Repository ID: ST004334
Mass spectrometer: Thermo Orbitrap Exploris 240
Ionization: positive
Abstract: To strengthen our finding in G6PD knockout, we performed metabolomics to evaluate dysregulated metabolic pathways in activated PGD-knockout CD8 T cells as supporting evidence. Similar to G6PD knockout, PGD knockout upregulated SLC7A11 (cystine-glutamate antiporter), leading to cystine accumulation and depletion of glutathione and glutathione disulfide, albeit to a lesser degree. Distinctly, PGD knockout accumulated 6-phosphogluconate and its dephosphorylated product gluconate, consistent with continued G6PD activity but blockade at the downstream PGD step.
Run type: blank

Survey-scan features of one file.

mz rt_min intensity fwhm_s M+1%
301.205 2.44 1.3e5 11 -
459.176 2.44 1.1e5 5 -
225.185 2.44 7.9e4 9 -
197.153 2.44 7.5e4 13 -
335.279 2.44 7.3e4 6 -
183.138 2.44 7.2e4 15 -
141.091 2.44 7.1e4 14 -
346.223 2.44 6.6e4 9 -
334.223 2.44 6.5e4 6 -
316.248 2.44 6.3e4 6 -
155.106 2.44 6.2e4 14 -
516.391 2.44 6.1e4 4 -
135.080 2.44 5.6e4 7 -
199.001 2.44 5.6e4 67 -
186.168 2.44 5.1e4 23 -
137.096 2.44 4.8e4 12 -
374.254 2.44 4.7e4 9 -
357.050 2.44 4.4e4 5 -
304.175 2.44 4.3e4 9 -
299.258 2.46 1.3e5 4 -
780.570 2.46 1.2e5 7 52
387.193 2.46 1.2e5 5 -
272.185 2.46 9.3e4 12 -
199.133 2.46 8.3e4 5 -
288.181 2.46 8.1e4 8 -
163.968 2.46 8.0e4 11 -
598.489 2.46 7.8e4 5 -
288.253 2.46 7.4e4 17 -
409.162 2.46 7.3e4 4 -
571.287 2.46 7.2e4 4 -
454.375 2.46 7.1e4 4 -
308.207 2.46 6.2e4 5 -
244.190 2.46 6.0e4 6 -
125.096 2.46 5.9e4 13 -
216.159 2.46 5.8e4 5 -
191.164 2.46 5.6e4 12 -
510.536 2.46 5.2e4 4 -
139.112 2.46 4.8e4 13 -
151.111 2.46 4.6e4 12 -
362.254 2.46 4.4e4 7 -
